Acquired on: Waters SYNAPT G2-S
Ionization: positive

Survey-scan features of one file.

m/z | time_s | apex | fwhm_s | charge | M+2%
199.021 | 191 | 5.1e2 | 4 | - | -
350.163 | 191 | 4.6e2 | 4 | - | -
423.173 | 191 | 4.2e2 | 11 | - | -
259.097 | 192 | 3.9e3 | 4 | - | -
519.113 | 192 | 1.7e3 | 4 | - | -
165.127 | 192 | 8.7e2 | 6 | - | -
225.149 | 192 | 7.6e2 | 8 | - | -
207.065 | 192 | 4.7e2 | 24 | - | -
163.112 | 193 | 6.1e3 | 6 | 1 | -
121.102 | 193 | 3.2e3 | 5 | - | -
240.159 | 193 | 2.7e3 | 5 | - | -
135.117 | 193 | 1.7e3 | 7 | - | -
191.143 | 193 | 1.6e3 | 6 | - | -
192.140 | 193 | 1.5e3 | 5 | - | -
376.222 | 193 | 1.1e3 | 25 | - | -
119.086 | 193 | 9.4e2 | 6 | - | -
231.138 | 193 | 3.4e2 | 30 | - | -
287.197 | 194 | 3.1e3 | 5 | - | -
145.101 | 194 | 1.3e3 | 9 | - | -
147.117 | 194 | 1.1e3 | 11 | - | -
173.133 | 194 | 7.8e2 | 8 | - | -
425.177 | 194 | 5.1e2 | 9 | - | -
109.066 | 194 | 4.4e2 | 14 | - | -
137.133 | 194 | 3.2e2 | 11 | - | -
287.056 | 196 | 3.8e3 | 5 | - | -
235.133 | 196 | 2.6e3 | 7 | - | -
217.123 | 196 | 1.9e3 | 5 | - | -
189.127 | 196 | 1.2e3 | 8 | - | -
275.125 | 196 | 1.1e3 | 4 | - | -
207.138 | 196 | 1.1e3 | 5 | - | -
191.107 | 196 | 9.6e2 | 6 | - | -
251.128 | 196 | 8.7e2 | 6 | - | -
233.117 | 196 | 7.5e2 | 6 | - | -
463.092 | 196 | 5.5e2 | 6 | - | -
371.166 | 196 | 2.9e2 | 7 | - | -
266.139 | 197 | 2.7e3 | 5 | - | -
149.096 | 197 | 1.3e3 | 8 | - | -
306.132 | 197 | 5.8e2 | 8 | - | -
317.207 | 197 | 4.5e2 | 5 | - | -
248.128 | 197 | 4.1e2 | 15 | - | -
412.142 | 198 | 3.7e3 | 4 | 1 | -
181.122 | 198 | 2.7e3 | 4 | - | -
396.111 | 198 | 2.1e3 | 6 | - | -
610.213 | 198 | 1.2e3 | 4 | - | -
1163.028 | 198 | 4.9e2 | 9 | - | -
1162.360 | 198 | 4.4e2 | 18 | - | -
279.079 | 198 | 4.0e2 | 4 | - | -
179.107 | 198 | 3.9e2 | 15 | - | -
194.117 | 198 | 3.6e2 | 6 | - | -
227.059 | 199 | 2.2e3 | 5 | - | -
477.103 | 199 | 1.8e3 | 4 | - | -
280.152 | 199 | 1.3e3 | 4 | - | -
481.110 | 199 | 1.1e3 | 4 | - | -
418.280 | 199 | 1.1e3 | 6 | - | -
258.171 | 199 | 5.8e2 | 5 | - | -
301.072 | 199 | 4.9e2 | 4 | - | -
224.128 | 199 | 4.8e2 | 7 | - | -
167.107 | 199 | 3.9e2 | 7 | - | -
310.166 | 199 | 2.9e2 | 13 | - | -
415.164 | 200 | 2.3e3 | 4 | - | -
287.092 | 200 | 1.0e3 | 10 | - | -
354.227 | 200 | 5.7e2 | 5 | - | -
209.049 | 200 | 5.0e2 | 4 | - | -
103.057 | 200 | 4.7e2 | 4 | - | -
233.077 | 200 | 4.6e2 | 4 | - | -
330.134 | 200 | 3.5e2 | 8 | - | -
197.129 | 201 | 5.4e3 | 4 | - | -
261.121 | 201 | 3.5e3 | 4 | - | -
211.094 | 201 | 1.4e3 | 5 | - | -
996.454 | 201 | 1.0e3 | 6 | - | -
311.182 | 201 | 7.6e2 | 3 | - | -
307.117 | 201 | 3.6e2 | 6 | - | -
233.155 | 201 | 3.2e2 | 6 | - | -
265.143 | 201 | 2.8e2 | 8 | - | -
226.144 | 202 | 1.5e3 | 4 | - | -
541.802 | 202 | 1.5e3 | 5 | 2 | -
295.152 | 202 | 6.6e2 | 10 | - | -
1162.864 | 202 | 6.2e2 | 13 | - | -
374.253 | 202 | 5.2e2 | 12 | - | -
1162.197 | 203 | 3.1e2 | 8 | 3 | -
189.092 | 203 | 3.0e2 | 11 | - | -
197.081 | 204 | 3.8e3 | 4 | - | -
293.138 | 204 | 3.5e3 | 4 | - | -
282.181 | 204 | 1.9e3 | 4 | - | -
358.222 | 204 | 1.2e3 | 9 | - | -
303.087 | 204 | 4.2e2 | 8 | - | -
130.066 | 205 | 2.9e3 | 5 | - | -
519.113 | 205 | 2.3e3 | 4 | - | -
504.203 | 205 | 1.3e3 | 5 | - | -
165.091 | 205 | 9.4e2 | 4 | - | -
176.071 | 205 | 9.2e2 | 4 | - | -
370.223 | 205 | 8.6e2 | 5 | - | -
311.149 | 205 | 8.4e2 | 6 | - | -
197.118 | 205 | 6.5e2 | 5 | - | -
230.138 | 205 | 6.2e2 | 9 | - | -
493.095 | 205 | 5.4e2 | 6 | - | -
279.170 | 205 | 3.3e2 | 9 | - | -
193.086 | 206 | 1.8e3 | 4 | - | -
279.093 | 206 | 1.3e3 | 215 | - | -
198.113 | 206 | 1.3e3 | 5 | - | -
151.076 | 206 | 4.6e2 | 6 | - | -
996.309 | 206 | 4.0e2 | 7 | - | -
238.105 | 207 | 4.1e3 | 4 | 1 | -
508.181 | 207 | 3.6e3 | 4 | - | -
141.091 | 207 | 3.2e3 | 4 | - | -
315.123 | 207 | 1.6e3 | 4 | 1 | -
170.118 | 207 | 1.5e3 | 5 | 1 | -
216.123 | 207 | 1.4e3 | 4 | - | -
513.136 | 207 | 1.2e3 | 4 | - | -
219.138 | 207 | 7.5e2 | 12 | - | -
297.112 | 207 | 5.9e2 | 7 | - | -
247.133 | 208 | 1.3e3 | 4 | - | -
301.071 | 208 | 1.2e3 | 3 | - | -
1162.691 | 208 | 6.1e2 | 14 | - | -
252.122 | 208 | 4.2e2 | 5 | - | -
212.129 | 208 | 2.9e2 | 5 | - | -
173.096 | 208 | 2.9e2 | 5 | - | -
209.117 | 209 | 5.1e3 | 5 | - | -
234.149 | 209 | 3.3e3 | 5 | - | -
233.141 | 209 | 3.1e3 | 4 | - | -
235.132 | 209 | 3.0e3 | 5 | - | -
218.079 | 209 | 2.3e3 | 5 | - | -
106.066 | 209 | 1.9e3 | 5 | - | -
411.162 | 209 | 1.8e3 | 6 | - | -
356.243 | 209 | 1.2e3 | 5 | - | -
218.117 | 209 | 1.1e3 | 5 | - | -
342.228 | 209 | 1.0e3 | 3 | - | -
181.087 | 209 | 9.0e2 | 5 | - | -
144.081 | 209 | 7.2e2 | 8 | - | -
132.081 | 209 | 5.1e2 | 6 | - | -
374.253 | 210 | 9.3e2 | 6 | - | -
342.055 | 210 | 4.5e2 | 5 | - | -
344.153 | 210 | 2.9e2 | 8 | - | -
162.022 | 212 | 4.7e3 | 5 | - | -
285.075 | 212 | 2.8e3 | 6 | - | -
247.091 | 212 | 2.4e3 | 5 | - | -
195.100 | 212 | 1.7e3 | 5 | - | -
385.182 | 212 | 1.2e3 | 5 | - | -
109.101 | 212 | 1.2e3 | 6 | - | -
252.160 | 212 | 8.6e2 | 6 | - | -
257.081 | 212 | 7.0e2 | 29 | - | -
273.074 | 212 | 3.7e2 | 25 | - | -
1163.040 | 212 | 3.7e2 | 10 | - | -
541.095 | 213 | 4.8e3 | 4 | 1 | -
256.154 | 213 | 3.5e3 | 6 | 1 | -
557.065 | 213 | 2.0e3 | 3 | - | -
278.137 | 213 | 1.3e3 | 6 | - | -
163.112 | 213 | 1.1e3 | 9 | - | -
344.197 | 213 | 1.1e3 | 4 | - | -
181.122 | 213 | 1.0e3 | 6 | - | -
210.150 | 213 | 4.2e2 | 8 | - | -
153.128 | 213 | 3.2e2 | 8 | - | -
277.142 | 213 | 2.9e2 | 28 | - | -
211.169 | 214 | 5.1e3 | 4 | - | -
133.102 | 214 | 4.5e3 | 4 | - | -
193.159 | 214 | 3.4e3 | 4 | - | -
369.191 | 214 | 2.4e3 | 4 | - | -
119.086 | 214 | 2.1e3 | 6 | - | -
238.144 | 214 | 1.8e3 | 6 | - | -
387.201 | 214 | 1.7e3 | 4 | - | -
233.152 | 214 | 8.7e2 | 4 | - | -
135.117 | 214 | 7.3e2 | 6 | - | -
121.102 | 214 | 6.7e2 | 11 | - | -
139.039 | 214 | 4.9e2 | 4 | - | -
471.153 | 214 | 3.7e2 | 7 | - | -
425.150 | 215 | 2.2e3 | 3 | - | -
259.096 | 215 | 1.5e3 | 5 | - | -
369.115 | 215 | 1.3e3 | 3 | - | -
336.024 | 215 | 6.4e2 | 16 | - | -
125.096 | 215 | 6.3e2 | 4 | - | -
136.922 | 215 | 4.4e2 | 28 | - | -
372.238 | 216 | 4.4e3 | 5 | 1 | -
179.107 | 216 | 1.6e3 | 6 | - | -
153.091 | 216 | 1.2e3 | 5 | - | -
294.131 | 216 | 1.2e3 | 5 | - | -
151.112 | 216 | 1.1e3 | 8 | - | -
308.148 | 216 | 1.0e3 | 3 | - | -
268.154 | 216 | 8.2e2 | 5 | - | -
272.150 | 216 | 7.0e2 | 4 | - | -
207.066 | 216 | 4.9e2 | 5 | - | -
433.004 | 216 | 4.6e2 | 4 | - | -
461.107 | 217 | 3.3e3 | 5 | - | -
254.138 | 217 | 1.4e3 | 6 | - | -
376.216 | 217 | 5.6e2 | 4 | - | -
196.954 | 217 | 5.4e2 | 29 | - | -
165.055 | 217 | 3.5e2 | 4 | - | -
328.212 | 219 | 1.3e3 | 4 | - | -
197.080 | 219 | 5.3e2 | 7 | - | -
199.076 | 219 | 3.4e2 | 14 | - | -
264.127 | 219 | 3.2e2 | 10 | - | -
493.033 | 219 | 3.1e2 | 7 | - | -
390.980 | 219 | 2.8e2 | 11 | - | -
335.022 | 220 | 3.7e3 | 15 | - | -
277.047 | 220 | 2.9e3 | 10 | 1 | -
416.263 | 220 | 8.1e2 | 7 | - | -
387.200 | 220 | 5.7e2 | 5 | - | -
524.251 | 220 | 4.4e2 | 5 | - | -
207.102 | 221 | 1.4e3 | 6 | - | -
339.018 | 221 | 3.5e2 | 13 | - | -
239.139 | 222 | 3.3e3 | 4 | - | -
134.097 | 222 | 2.3e3 | 4 | - | -
176.107 | 222 | 2.0e3 | 4 | - | -
221.129 | 222 | 1.3e3 | 4 | - | -
263.139 | 222 | 1.2e3 | 4 | - | -
400.269 | 222 | 5.4e2 | 5 | - | -
197.128 | 222 | 5.0e2 | 6 | - | -
399.201 | 222 | 4.4e2 | 5 | - | -
193.134 | 222 | 4.4e2 | 7 | - | -
303.131 | 223 | 5.4e3 | 5 | - | -
308.118 | 223 | 2.1e3 | 3 | - | -
249.147 | 223 | 1.6e3 | 4 | - | -
148.113 | 223 | 1.6e3 | 7 | - | -
195.101 | 223 | 1.3e3 | 5 | - | -
267.121 | 223 | 1.1e3 | 5 | - | -
131.086 | 223 | 6.5e2 | 9 | - | -
161.133 | 223 | 6.4e2 | 6 | - | -
323.182 | 223 | 6.4e2 | 4 | - | -
173.132 | 223 | 5.7e2 | 6 | - | -
145.101 | 223 | 5.1e2 | 12 | - | -
225.077 | 223 | 4.4e2 | 4 | - | -
179.143 | 223 | 3.5e2 | 6 | - | -
109.065 | 223 | 3.1e2 | 6 | - | -
418.280 | 223 | 2.9e2 | 17 | - | -
149.133 | 224 | 5.9e3 | 4 | 1 | -
206.154 | 224 | 5.6e3 | 4 | 1 | -
181.086 | 224 | 5.4e3 | 4 | - | -
253.144 | 224 | 5.3e3 | 4 | - | -
217.122 | 224 | 4.5e3 | 4 | - | -
195.138 | 224 | 4.4e3 | 4 | - | -
118.050 | 224 | 3.4e3 | 4 | - | -
495.237 | 224 | 3.1e3 | 4 | - | -
135.081 | 224 | 3.1e3 | 4 | - | -
193.122 | 224 | 2.8e3 | 8 | - | -
189.128 | 224 | 2.7e3 | 4 | - | -
561.314 | 224 | 2.5e3 | 4 | - | -
133.102 | 224 | 2.4e3 | 4 | - | -
207.138 | 224 | 1.9e3 | 5 | - | -
466.170 | 224 | 1.9e3 | 6 | - | -
182.083 | 224 | 1.9e3 | 4 | - | -
159.117 | 224 | 1.9e3 | 4 | - | -
151.112 | 224 | 1.4e3 | 4 | - | -
224.165 | 224 | 1.4e3 | 4 | - | -
100.040 | 224 | 1.0e3 | 4 | - | -
105.070 | 224 | 9.6e2 | 6 | - | -
107.086 | 224 | 8.9e2 | 8 | - | -
137.060 | 224 | 8.5e2 | 7 | - | -
175.112 | 224 | 7.1e2 | 7 | - | -
413.124 | 224 | 6.9e2 | 4 | - | -
163.076 | 224 | 6.2e2 | 8 | - | -
275.125 | 224 | 5.8e2 | 6 | - | -
193.086 | 224 | 5.4e2 | 6 | - | -
113.987 | 224 | 5.4e2 | 5 | - | -
351.141 | 224 | 5.1e2 | 7 | - | -
123.081 | 224 | 5.0e2 | 6 | - | -
314.133 | 224 | 4.5e2 | 4 | - | -
118.066 | 224 | 4.3e2 | 8 | - | -
107.050 | 224 | 4.3e2 | 5 | - | -
171.118 | 224 | 4.0e2 | 10 | - | -
267.140 | 224 | 3.9e2 | 7 | - | -
210.111 | 225 | 4.3e3 | 5 | - | -
273.112 | 225 | 1.7e3 | 4 | - | -
286.107 | 225 | 1.4e3 | 5 | - | -
149.096 | 225 | 8.9e2 | 15 | - | -
147.081 | 225 | 8.0e2 | 9 | - | -
205.122 | 225 | 5.7e2 | 8 | - | -
123.044 | 225 | 5.2e2 | 7 | - | -
271.057 | 225 | 5.1e2 | 6 | - | -
398.184 | 225 | 4.9e2 | 5 | - | -
117.070 | 225 | 4.3e2 | 4 | - | -
209.117 | 226 | 5.1e3 | 5 | - | -
226.075 | 226 | 2.1e3 | 6 | - | -
411.162 | 226 | 1.5e3 | 5 | - | -
396.170 | 226 | 8.9e2 | 4 | - | -
399.209 | 226 | 4.8e2 | 5 | - | -
353.034 | 226 | 3.8e2 | 22 | - | -
125.096 | 228 | 5.0e3 | 5 | - | -
507.113 | 228 | 3.6e3 | 5 | - | -
220.137 | 228 | 2.5e3 | 5 | - | -
143.107 | 228 | 1.4e3 | 5 | - | -
331.081 | 228 | 1.2e3 | 5 | - | -
397.179 | 228 | 7.4e2 | 5 | - | -
216.138 | 228 | 7.0e2 | 5 | - | -
192.139 | 228 | 6.8e2 | 5 | - | -
191.143 | 228 | 6.6e2 | 12 | - | -
412.141 | 228 | 6.0e2 | 4 | - | -
278.137 | 228 | 4.0e2 | 8 | - | -
279.159 | 228 | 3.6e2 | 6 | - | -
163.112 | 229 | 1.0e3 | 11 | - | -
238.143 | 229 | 9.8e2 | 5 | - | -
156.066 | 229 | 9.0e2 | 5 | - | -
287.089 | 229 | 3.4e2 | 7 | - | -
343.222 | 230 | 8.6e2 | 5 | - | -
473.231 | 230 | 7.4e2 | 4 | - | -
203.142 | 230 | 3.2e2 | 16 | - | -
167.071 | 231 | 4.2e3 | 4 | - | -
121.065 | 231 | 3.1e3 | 4 | - | -
251.164 | 231 | 2.6e3 | 5 | - | -
249.074 | 231 | 2.5e3 | 4 | - | -
376.269 | 231 | 2.2e3 | 4 | - | -
233.154 | 231 | 1.6e3 | 5 | - | -
247.133 | 231 | 1.5e3 | 5 | - | -
291.157 | 231 | 1.5e3 | 5 | - | -
249.146 | 231 | 9.3e2 | 5 | - | -
265.039 | 231 | 5.4e2 | 4 | - | -
205.159 | 231 | 5.3e2 | 5 | - | -
286.078 | 231 | 4.4e2 | 18 | - | -
416.265 | 232 | 2.6e3 | 5 | - | -
265.143 | 232 | 1.8e3 | 5 | - | -
370.222 | 232 | 1.4e3 | 5 | - | -
398.253 | 232 | 9.6e2 | 5 | - | -
337.038 | 232 | 9.6e2 | 12 | - | -
223.170 | 232 | 8.8e2 | 5 | - | -
219.139 | 232 | 7.6e2 | 18 | - | -
309.168 | 232 | 4.4e2 | 5 | - | -
123.081 | 232 | 4.0e2 | 5 | - | -
265.106 | 232 | 3.6e2 | 4 | - | -
151.075 | 232 | 2.9e2 | 12 | - | -
266.139 | 233 | 2.4e3 | 5 | - | -
344.243 | 233 | 1.3e3 | 4 | - | -
477.103 | 233 | 1.1e3 | 5 | - | -
263.127 | 233 | 1.1e3 | 4 | - | -
582.216 | 233 | 9.0e2 | 4 | - | -
164.107 | 233 | 8.0e2 | 24 | - | -
197.117 | 233 | 5.0e2 | 4 | - | -
245.117 | 233 | 5.0e2 | 5 | - | -
306.132 | 233 | 4.4e2 | 6 | - | -
516.248 | 234 | 1.7e3 | 7 | 1 | -
253.153 | 234 | 6.4e2 | 5 | - | -
264.126 | 234 | 3.4e2 | 7 | - | -
307.059 | 234 | 3.4e2 | 11 | - | -
316.212 | 234 | 3.1e2 | 9 | - | -
395.164 | 235 | 1.7e3 | 4 | - | -
538.231 | 235 | 4.5e2 | 8 | - | -
357.211 | 235 | 4.2e2 | 8 | - | -
177.948 | 235 | 2.8e2 | 11 | - | -
286.109 | 236 | 4.1e2 | 5 | - | -
285.076 | 237 | 2.6e3 | 22 | - | -
347.233 | 237 | 8.0e2 | 4 | - | -
259.096 | 237 | 4.9e2 | 26 | - | -
299.128 | 237 | 4.0e2 | 11 | - | -
273.112 | 237 | 3.7e2 | 4 | - | -
385.185 | 237 | 3.3e2 | 6 | - | -
461.109 | 238 | 8.1e2 | 4 | 1 | -
137.060 | 238 | 8.0e2 | 5 | - | -
371.168 | 238 | 4.1e2 | 5 | - | -
249.147 | 239 | 6.0e2 | 5 | - | -
203.143 | 239 | 3.0e2 | 9 | - | -
379.212 | 240 | 8.5e2 | 4 | - | -
285.152 | 240 | 6.1e2 | 4 | - | -
130.050 | 240 | 2.9e2 | 5 | - | -
166.087 | 241 | 1.7e3 | 5 | - | -
357.088 | 241 | 1.1e3 | 9 | - | -
459.152 | 241 | 9.7e2 | 5 | - | -
428.137 | 241 | 9.4e2 | 5 | - | -
226.108 | 241 | 8.5e2 | 5 | - | -
307.165 | 241 | 6.4e2 | 5 | - | -
159.117 | 241 | 5.9e2 | 6 | - | -
458.172 | 241 | 5.3e2 | 14 | - | -
139.076 | 241 | 4.7e2 | 5 | - | -
368.207 | 241 | 4.6e2 | 7 | - | -
280.098 | 241 | 3.9e2 | 9 | - | -
301.072 | 241 | 3.1e2 | 12 | - | -
123.056 | 241 | 2.8e2 | 5 | - | -
135.117 | 242 | 3.6e3 | 5 | 1 | -
392.228 | 242 | 3.4e3 | 5 | 1 | -
223.169 | 242 | 3.0e3 | 6 | - | -
224.129 | 242 | 2.8e3 | 6 | 1 | -
325.176 | 242 | 2.4e3 | 7 | - | -
107.086 | 242 | 1.6e3 | 5 | - | -
241.180 | 242 | 1.5e3 | 5 | - | -
177.128 | 242 | 1.2e3 | 6 | - | -
375.202 | 242 | 1.1e3 | 5 | - | -
511.115 | 242 | 9.7e2 | 5 | - | -
149.133 | 242 | 8.6e2 | 6 | - | -
297.143 | 242 | 8.2e2 | 13 | - | -
178.123 | 242 | 7.5e2 | 7 | - | -
125.060 | 242 | 7.3e2 | 4 | - | -
118.065 | 242 | 4.7e2 | 6 | - | -
213.149 | 242 | 4.2e2 | 5 | - | -
184.097 | 242 | 4.0e2 | 5 | - | -
105.070 | 242 | 3.8e2 | 16 | - | -
119.086 | 242 | 3.5e2 | 9 | - | -
167.107 | 242 | 3.1e2 | 6 | - | -
444.223 | 244 | 3.2e3 | 5 | - | -
165.055 | 244 | 2.4e3 | 5 | - | -
265.144 | 244 | 2.3e3 | 5 | - | -
149.097 | 244 | 1.9e3 | 5 | - | -
267.120 | 244 | 1.4e3 | 7 | - | -
165.091 | 244 | 1.3e3 | 6 | - | -
137.096 | 244 | 1.1e3 | 8 | - | -
121.102 | 244 | 9.2e2 | 6 | - | -
258.170 | 244 | 9.2e2 | 7 | - | -
247.133 | 244 | 8.4e2 | 6 | - | -
205.159 | 244 | 6.4e2 | 10 | - | -
233.076 | 244 | 4.1e2 | 6 | - | -
181.123 | 244 | 4.0e2 | 11 | - | -
123.081 | 244 | 3.5e2 | 6 | - | -
136.062 | 244 | 3.1e2 | 21 | - | -
203.107 | 244 | 3.0e2 | 8 | - | -
347.114 | 245 | 1.1e3 | 4 | - | -
